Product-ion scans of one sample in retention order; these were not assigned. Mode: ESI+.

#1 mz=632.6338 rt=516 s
TOP, above 50% of base peak: 632.6302. HIGH, 15-50%: 614.6271. MID, 4-15%: 266.2828. LOW, below 4%: 262.2526	263.2553	264.2567	268.2986	284.2934	366.3696.

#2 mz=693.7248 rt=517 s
TOP, above 50% of base peak: 413.2675	414.2686	415.2737	693.7145. HIGH, 15-50%: 301.1449	302.1476	303.1466	579.5398	658.5959	675.6541	676.5746. MID, 4-15%: 88.1119	337.2773	579.5065	606.6258. LOW, below 4%: 347.2610	574.0656	630.6227.

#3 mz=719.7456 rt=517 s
TOP, above 50% of base peak: 719.7408. HIGH, 15-50%: 88.1114	441.2929	618.6163	632.6382	659.6205	701.5444. MID, 4-15%: 184.0764	282.2739	283.2740	337.2696	339.2898	340.2896	632.6661	661.6456	676.0400	701.6363	701.7222.

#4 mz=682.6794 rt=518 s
TOP, above 50% of base peak: 665.4573	682.6835. HIGH, 15-50%: 609.3951. MID, 4-15%: 59.0624	496.2713	497.2623	552.3385	553.3342	608.4034	619.6373	665.5076. LOW, below 4%: 88.1115	264.2734	369.3570	497.2853	608.3776	622.3386	680.5231.

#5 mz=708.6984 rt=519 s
TOP, above 50% of base peak: 708.6983. MID, 4-15%: 59.0628	88.1121. LOW, below 4%: 318.1288	385.3359	387.3667	607.3913	621.5240	655.5967	655.6528	673.5746	673.6351	691.4672.

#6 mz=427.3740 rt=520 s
TOP, above 50% of base peak: 185.1159	383.1858	427.3774. HIGH, 15-50%: 105.0279	315.2464	344.9897. MID, 4-15%: 121.0596	139.1054	149.0172	203.1385	297.2409	315.2621	338.8759	410.4086. LOW, below 4%: 121.1031	337.8647.

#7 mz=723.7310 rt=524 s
TOP, above 50% of base peak: 663.4557	723.7242. HIGH, 15-50%: 551.3313	607.3928	706.5007. MID, 4-15%: 59.0633	88.1129	439.2013	495.2665	608.5591. LOW, below 4%: 636.6490	706.7097.

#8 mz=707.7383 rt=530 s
TOP, above 50% of base peak: 707.7346. HIGH, 15-50%: 429.2388. MID, 4-15%: 88.1125	317.1122	620.6266	648.5503	672.6053	690.7123. LOW, below 4%: 59.0623	337.2758	409.3723	410.3673	630.5309	647.5513	667.2467	689.6364	689.6846	690.5911.

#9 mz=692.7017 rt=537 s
TOP, above 50% of base peak: 692.7017. HIGH, 15-50%: 413.2669	414.2693. MID, 4-15%: 59.0623	301.1418	302.1422. LOW, below 4%: 619.5321	634.6652	657.5747.

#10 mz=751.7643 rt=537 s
TOP, above 50% of base peak: 710.3855	751.7623. HIGH, 15-50%: 88.1128	711.3815. MID, 4-15%: 89.1170	102.1285	646.6494	709.3785. LOW, below 4%: 632.6248	664.6727	694.3633	711.4256.

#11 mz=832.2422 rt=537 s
TOP, above 50% of base peak: 832.2427. HIGH, 15-50%: 355.0695. MID, 4-15%: 281.0511. LOW, below 4%: 147.0663	207.0304	221.0846	266.9992	326.9670	341.0158	400.9881	415.0385	429.0899	489.0558	503.1068	577.1281	649.5248	773.4971	815.2094.

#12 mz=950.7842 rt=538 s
TOP, above 50% of base peak: 672.6255	950.7736. MID, 4-15%: 184.0642. LOW, below 4%: 560.4744	890.6168.

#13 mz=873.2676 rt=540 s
TOP, above 50% of base peak: 873.2709. HIGH, 15-50%: 786.6013. MID, 4-15%: 184.0742	786.5605	813.4340	815.7039. LOW, below 4%: 59.0622	575.4917	577.5132	600.5004	602.5203	603.5357	686.6335	785.6063	813.6046	815.6636	832.5514	855.7419.

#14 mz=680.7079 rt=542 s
TOP, above 50% of base peak: 663.4537. HIGH, 15-50%: 495.2669	551.3264	607.3887	680.6991. MID, 4-15%: 439.2032.

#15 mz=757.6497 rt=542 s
TOP, above 50% of base peak: 757.6467. HIGH, 15-50%: 675.6430. MID, 4-15%: 184.0694	367.2512	675.6779	699.5872. LOW, below 4%: 149.1386	281.0501	367.2334	446.2188	573.4756	613.8726	613.8940	674.6389	699.4921.

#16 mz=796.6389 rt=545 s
TOP, above 50% of base peak: 796.6301. MID, 4-15%: 184.0742	573.4907. LOW, below 4%: 132.1373	261.2267	389.3068	499.3552	499.3959	501.3959	523.3873	525.3922	575.4988	607.5606	737.5815	745.4623	745.5145	763.5364	779.6152.

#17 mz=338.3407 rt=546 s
TOP, above 50% of base peak: 59.0623	338.3409. HIGH, 15-50%: 60.0664	60.0834. MID, 4-15%: 149.0219	321.3208. LOW, below 4%: 88.1118	121.0970	205.0875	256.2673	277.9497	279.1678.

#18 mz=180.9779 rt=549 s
TOP, above 50% of base peak: 98.9754. HIGH, 15-50%: 140.0004. MID, 4-15%: 54.9876	61.0684	117.0558	121.0338	121.1230	139.0435	163.1132	164.1164	180.9771. LOW, below 4%: 71.9527	105.0315	121.1072	122.9867	135.1168	163.0217	164.1343.

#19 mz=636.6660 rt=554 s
TOP, above 50% of base peak: 636.6674. HIGH, 15-50%: 268.2993	618.6569. MID, 4-15%: 368.3881. LOW, below 4%: 282.3174	286.3091	296.3311	354.3790	619.6423	634.6519.

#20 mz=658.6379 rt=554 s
TOP, above 50% of base peak: 640.6300. HIGH, 15-50%: 360.3531	658.6443.

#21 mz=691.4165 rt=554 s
TOP, above 50% of base peak: 413.2673. HIGH, 15-50%: 301.1406	691.4153.

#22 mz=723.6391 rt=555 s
TOP, above 50% of base peak: 723.6414. HIGH, 15-50%: 663.4553. MID, 4-15%: 59.0623	88.1122	495.2767	551.3276	607.3904	636.6784. LOW, below 4%: 495.2607	664.6309	664.6572	665.6522	665.6832	681.6076	688.6327	688.6716	706.4804	706.5141.

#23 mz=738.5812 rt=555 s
TOP, above 50% of base peak: 738.5823. HIGH, 15-50%: 680.6229. LOW, below 4%: 80.9479	437.3676	438.3562	439.3569	440.3737	441.3735	464.3705	465.3762	465.3967	580.5303	605.5553	637.6699	703.5828	720.7267	721.5878	721.6429.

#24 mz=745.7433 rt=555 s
TOP, above 50% of base peak: 88.1118. HIGH, 15-50%: 88.0768	603.5244	641.6249	680.6110	727.5928. MID, 4-15%: 87.0560	184.0708	185.0759	219.1817	337.2621	604.5737	685.6288.

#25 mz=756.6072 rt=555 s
TOP, above 50% of base peak: 756.6078. HIGH, 15-50%: 337.2419	696.5823. LOW, below 4%: 355.2481	397.3012	416.2953	636.5355	739.5948.

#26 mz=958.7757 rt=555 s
TOP, above 50% of base peak: 680.6205	958.7867. HIGH, 15-50%: 301.1405.

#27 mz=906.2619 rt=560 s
TOP, above 50% of base peak: 906.2600. MID, 4-15%: 355.0686	429.0883. LOW, below 4%: 147.0636	184.0724	207.0287	221.0827	267.0009	281.0519	295.1042	341.0190	400.9802	415.0325	503.0973	577.1147	603.5345	623.5120	889.2404.

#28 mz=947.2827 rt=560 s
TOP, above 50% of base peak: 947.2888. LOW, below 4%: 59.0635	805.5797	862.6173	865.5236	887.0657	887.5535	887.5661	887.6081	901.7255.

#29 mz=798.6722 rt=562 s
TOP, above 50% of base peak: 391.2829	575.5052. HIGH, 15-50%: 149.0223	499.3761	501.3926	525.3931	577.5211. MID, 4-15%: 161.1306	167.0355	184.0729	279.1624	408.3119	527.4057. LOW, below 4%: 261.1484	780.6745	796.0662.

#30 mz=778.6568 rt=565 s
TOP, above 50% of base peak: 743.6250	778.6614. HIGH, 15-50%: 473.3310	761.6283. MID, 4-15%: 221.0479	237.0448	461.2931	491.3368	713.5799	725.6049	725.6317. LOW, below 4%: 193.0163	209.0086	489.3249	579.5214	731.5712	760.6679	761.6744.

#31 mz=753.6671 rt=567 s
TOP, above 50% of base peak: 753.6604. MID, 4-15%: 59.0629. LOW, below 4%: 88.1094	151.0721	363.2833	392.3113	547.4575	588.5775	693.0356	693.6266	694.4930	721.4146	736.0396	751.2678.

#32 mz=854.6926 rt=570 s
TOP, above 50% of base peak: 599.5018. HIGH, 15-50%: 184.0736	557.4523	769.6409	837.7089. MID, 4-15%: 337.2838	549.4834	557.4764	575.4688	598.4837	603.5261	769.6155	794.7154	794.8268	796.6494	813.4136	819.6554	837.6682.

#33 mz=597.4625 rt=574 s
TOP, above 50% of base peak: 597.4665. MID, 4-15%: 229.1178	580.5850. LOW, below 4%: 309.1659	311.3103	319.1713	372.9510.

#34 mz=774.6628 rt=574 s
TOP, above 50% of base peak: 774.6587. HIGH, 15-50%: 501.3938	551.4986. MID, 4-15%: 184.0729	551.5217	715.4526. LOW, below 4%: 111.0902	161.1255	185.0700	390.2735	414.2552	414.2810	445.2045	477.4476	574.4669	682.6514	739.6636.

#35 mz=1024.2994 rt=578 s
TOP, above 50% of base peak: 1024.3073. MID, 4-15%: 184.0777	823.6426	942.7419	964.5856. LOW, below 4%: 59.0625	185.0758	657.4155	768.6388	821.6697	897.6399	897.6843	964.5439	1015.6667.

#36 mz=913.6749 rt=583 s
TOP, above 50% of base peak: 601.5186	602.5224. HIGH, 15-50%: 896.7424. MID, 4-15%: 600.5054	614.4871. LOW, below 4%: 599.5027	616.5031.

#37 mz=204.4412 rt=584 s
TOP, above 50% of base peak: 149.0220	169.9667	186.9917. HIGH, 15-50%: 123.0822	127.9555	151.0763	163.9696	169.0864	187.0969. MID, 4-15%: 81.0708	102.0164	102.9670	103.9548	110.9551	121.0280	144.0322	170.9671	187.9936.

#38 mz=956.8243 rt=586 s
TOP, above 50% of base peak: 956.8118. MID, 4-15%: 874.6961	898.7031. LOW, below 4%: 59.0617	88.1138	623.4906	637.5165	798.6648	871.6287	874.6589	874.7315	896.5417	897.6661	953.7328.

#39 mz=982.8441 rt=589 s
TOP, above 50% of base peak: 900.7086	982.8407. HIGH, 15-50%: 924.7131. MID, 4-15%: 88.1114	897.6706	897.7047. LOW, below 4%: 824.6923	848.6757	875.7180	899.7415	947.7899	964.8099.

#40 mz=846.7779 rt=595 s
TOP, above 50% of base peak: 548.4767	549.4796	601.5110	829.7199. HIGH, 15-50%: 547.4707	550.4922	551.4921	573.4835	574.4917	575.4962	600.5076. MID, 4-15%: 546.4600	572.4779	576.5031	577.5078	599.5032	603.5237	811.7076.

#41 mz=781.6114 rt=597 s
TOP, above 50% of base peak: 781.6154. MID, 4-15%: 197.0794	482.4177	507.4447	508.4412	510.4666	521.4543	522.4550	524.4731	536.4738	537.4866. LOW, below 4%: 538.5001	552.5040	563.5035	564.4992	598.4906	746.6342	763.7700.

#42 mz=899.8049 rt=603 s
TOP, above 50% of base peak: 600.5022	601.5111	602.5155	882.7512. HIGH, 15-50%: 598.4898	599.4948	603.5245	604.5298. MID, 4-15%: 59.0626	575.5036	576.5013	577.5056	578.5162	597.4905	625.5137	626.5247	864.7406.

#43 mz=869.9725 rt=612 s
TOP, above 50% of base peak: 782.5687	855.7485. HIGH, 15-50%: 233.1905	553.5063	571.4727	571.5003	572.5839	573.4848	573.5060	575.4888	580.5278	596.4747	599.4723	599.5214	603.5460	853.7297. MID, 4-15%: 264.2663	575.5209.

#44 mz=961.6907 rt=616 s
TOP, above 50% of base peak: 903.7382	961.7034. MID, 4-15%: 879.7377. LOW, below 4%: 119.0263	917.6962	926.7923	943.8709	944.7891.

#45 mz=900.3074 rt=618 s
TOP, above 50% of base peak: 578.5222	579.5251. HIGH, 15-50%: 577.5181	600.5057	601.5162	603.5306	626.5209	627.5258	883.7678. MID, 4-15%: 287.2358	288.2393	575.5007	576.5082	599.5039	602.5212	625.5172	882.7634	900.3121.

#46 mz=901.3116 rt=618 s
TOP, above 50% of base peak: 578.5217	579.5242	601.5142	602.5202. HIGH, 15-50%: 577.5157	580.5290	600.5045	603.5327	604.5361	626.5182	627.5264	628.5297	883.7633	884.7717	901.3176. MID, 4-15%: 576.5054	596.8600	612.8847.

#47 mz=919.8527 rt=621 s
TOP, above 50% of base peak: 614.8959	615.8994. HIGH, 15-50%: 613.8922	919.8517. MID, 4-15%: 88.1130. LOW, below 4%: 612.8871	616.9040.

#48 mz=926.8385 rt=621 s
TOP, above 50% of base peak: 604.5400	605.5441	626.5253	627.5283	909.7859. HIGH, 15-50%: 578.5222	579.5281	603.5312	625.5155	629.5403	652.5362	653.5440. MID, 4-15%: 287.2361	288.2406	577.5190	602.5240	624.5064	628.5355.

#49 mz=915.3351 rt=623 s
TOP, above 50% of base peak: 610.8712	611.8779	915.3311. HIGH, 15-50%: 612.8838	613.8904. MID, 4-15%: 609.8662. LOW, below 4%: 59.0626	614.8942	912.4102.

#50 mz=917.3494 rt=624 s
TOP, above 50% of base peak: 612.8833	613.8898	917.3431. HIGH, 15-50%: 611.8790	614.8953. LOW, below 4%: 914.4144.

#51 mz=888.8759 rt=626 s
TOP, above 50% of base peak: 589.5181	591.5340	601.5192. HIGH, 15-50%: 603.5347	871.7758. MID, 4-15%: 575.5034	615.5324. LOW, below 4%: 263.2364	617.5487	853.7611.

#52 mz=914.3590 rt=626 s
TOP, above 50% of base peak: 609.8682	610.8738	611.8799. HIGH, 15-50%: 612.8832	613.8893. MID, 4-15%: 592.5450	608.8632	895.8700	896.8753. LOW, below 4%: 591.5406	593.5389	614.8916	615.5340	615.6239	617.5490	632.6254	897.7826	905.7585.

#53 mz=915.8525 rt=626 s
TOP, above 50% of base peak: 611.8792	612.8862. HIGH, 15-50%: 610.8724	613.8931. MID, 4-15%: 59.0621	614.8963	897.8732. LOW, below 4%: 616.5343.

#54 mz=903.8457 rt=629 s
TOP, above 50% of base peak: 603.5306	604.5343. HIGH, 15-50%: 578.5236	579.5253	580.5319	602.5197	605.5421	606.5461	629.5432	630.5479	886.7850. MID, 4-15%: 577.5189	601.5162	607.5583	608.5622	628.5406	868.7761. LOW, below 4%: 600.5119.

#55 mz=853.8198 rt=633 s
TOP, above 50% of base peak: 553.5094	578.5215	579.5253	580.5291. HIGH, 15-50%: 552.5054	554.5118. MID, 4-15%: 551.4984	577.5186. LOW, below 4%: 836.7791.

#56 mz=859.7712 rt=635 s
TOP, above 50% of base peak: 859.7764. HIGH, 15-50%: 577.5164	603.5352. LOW, below 4%: 265.2547	313.2709	369.3532	562.5439	575.5002	575.5187	579.5364	841.7639	841.7870.

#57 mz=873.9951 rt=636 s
TOP, above 50% of base peak: 575.5062	576.5072	600.5061	856.7482. HIGH, 15-50%: 574.4906	599.5039	601.5183	602.5223. MID, 4-15%: 313.2757	573.4825	577.5061	577.5301	578.5385	591.5316	603.5261	838.7172	856.8342	856.8624.

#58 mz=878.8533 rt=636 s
TOP, above 50% of base peak: 578.5223	579.5247	604.5386	605.5413. HIGH, 15-50%: 577.5181	603.5356. MID, 4-15%: 576.5076	580.5374	581.5417	861.7828. LOW, below 4%: 265.2521	266.2548	575.5035	607.5561	876.0035.

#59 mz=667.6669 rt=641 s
TOP, above 50% of base peak: 369.3516	370.3553. LOW, below 4%: 135.1163	147.1163	161.1324	243.2109.

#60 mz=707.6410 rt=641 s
TOP, above 50% of base peak: 59.0618. HIGH, 15-50%: 369.3513	647.9954	690.7356. MID, 4-15%: 317.1046	369.3668	429.2388	576.3000	647.2554.

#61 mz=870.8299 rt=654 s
TOP, above 50% of base peak: 870.8263. HIGH, 15-50%: 581.5405	582.5458	583.5508. MID, 4-15%: 580.5386. LOW, below 4%: 573.4890	575.5010	579.5260	597.4880	599.4967	601.5231	853.7383.

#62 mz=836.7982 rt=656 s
TOP, above 50% of base peak: 537.5226	563.5383	836.8024. HIGH, 15-50%: 577.5157	819.7749. MID, 4-15%: 551.5031	565.5574	591.5635. LOW, below 4%: 184.0703	535.5100	549.4818.

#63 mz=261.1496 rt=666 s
TOP, above 50% of base peak: 98.9746	99.9801	201.0650. HIGH, 15-50%: 123.0797	140.0018	142.0362	156.9809	158.9980	160.0364	201.0466	243.1082. MID, 4-15%: 67.0555	88.1179	158.0925	158.9508	160.0078.

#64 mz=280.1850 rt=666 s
TOP, above 50% of base peak: 149.0228	150.0259. MID, 4-15%: 121.0286	122.0314	205.0848	206.0884.

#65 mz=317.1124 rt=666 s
TOP, above 50% of base peak: 317.1163. HIGH, 15-50%: 256.9640. LOW, below 4%: 59.0620	102.1303	128.9456	198.0459.

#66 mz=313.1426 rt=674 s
TOP, above 50% of base peak: 91.0551	149.0218	313.1461. HIGH, 15-50%: 205.0828. MID, 4-15%: 65.0424	88.1102	105.0262	121.0318	133.1024	281.2437. LOW, below 4%: 93.0353	161.1375	175.1395	212.1326	269.0348	271.1712	277.2244	296.1936.

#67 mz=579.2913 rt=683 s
TOP, above 50% of base peak: 301.1411. HIGH, 15-50%: 579.2932.

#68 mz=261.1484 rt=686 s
TOP, above 50% of base peak: 98.9757	140.0053. HIGH, 15-50%: 99.9807	100.9773	141.0078	142.0371	156.9881	158.9939	159.0320	201.0363	201.0558	242.9592	243.1174. MID, 4-15%: 160.0009	163.1161	169.0887	242.9722.

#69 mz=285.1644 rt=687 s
TOP, above 50% of base peak: 226.9943	285.1645. HIGH, 15-50%: 155.0290	181.0141. MID, 4-15%: 88.1173	142.0889	165.0056	184.1276	229.1034	268.1499. LOW, below 4%: 95.0852	100.0427	124.9629	138.9668	173.0442	182.9573	224.9816	227.0260.

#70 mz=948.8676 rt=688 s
TOP, above 50% of base peak: 948.8752. HIGH, 15-50%: 649.5934	651.6052. MID, 4-15%: 369.3513	650.6005. LOW, below 4%: 163.1465	648.5754	648.5964	675.6163	675.6378	888.5883	895.8946	931.8190	931.8461.

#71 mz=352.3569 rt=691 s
TOP, above 50% of base peak: 74.0973	352.3564. LOW, below 4%: 279.0925.

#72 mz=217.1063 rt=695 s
TOP, above 50% of base peak: 158.0118	217.1048. HIGH, 15-50%: 98.9753. MID, 4-15%: 115.9622	116.1442	156.9341	157.0173	173.0783	175.9841. LOW, below 4%: 54.9878	129.0684	132.1339	155.0665	157.1339	187.1216	199.0421	199.1811	200.0945.

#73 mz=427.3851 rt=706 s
TOP, above 50% of base peak: 105.0284	185.1168	383.1802. HIGH, 15-50%: 149.0188	262.9822	315.2538	341.1352	344.9865. MID, 4-15%: 59.0626	62.9822	88.1130	104.9883	121.1014	139.1095	203.1287	297.2410	301.1418	366.9541.

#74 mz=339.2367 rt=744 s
TOP, above 50% of base peak: 59.0624	256.9648	278.9372. HIGH, 15-50%: 60.0638	60.0821	102.1288	114.9599	219.0181	278.9053	279.0489	280.0152	283.1673	320.9480. MID, 4-15%: 88.1120	98.9752	149.0226	220.9760	280.1663.

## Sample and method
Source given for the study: Homo sapiens
Sample: neuropathy: no neuropathy; clinical group: Pre-diabetic; method: reversed-phase LC-MS QTOF positive mode
Dataset: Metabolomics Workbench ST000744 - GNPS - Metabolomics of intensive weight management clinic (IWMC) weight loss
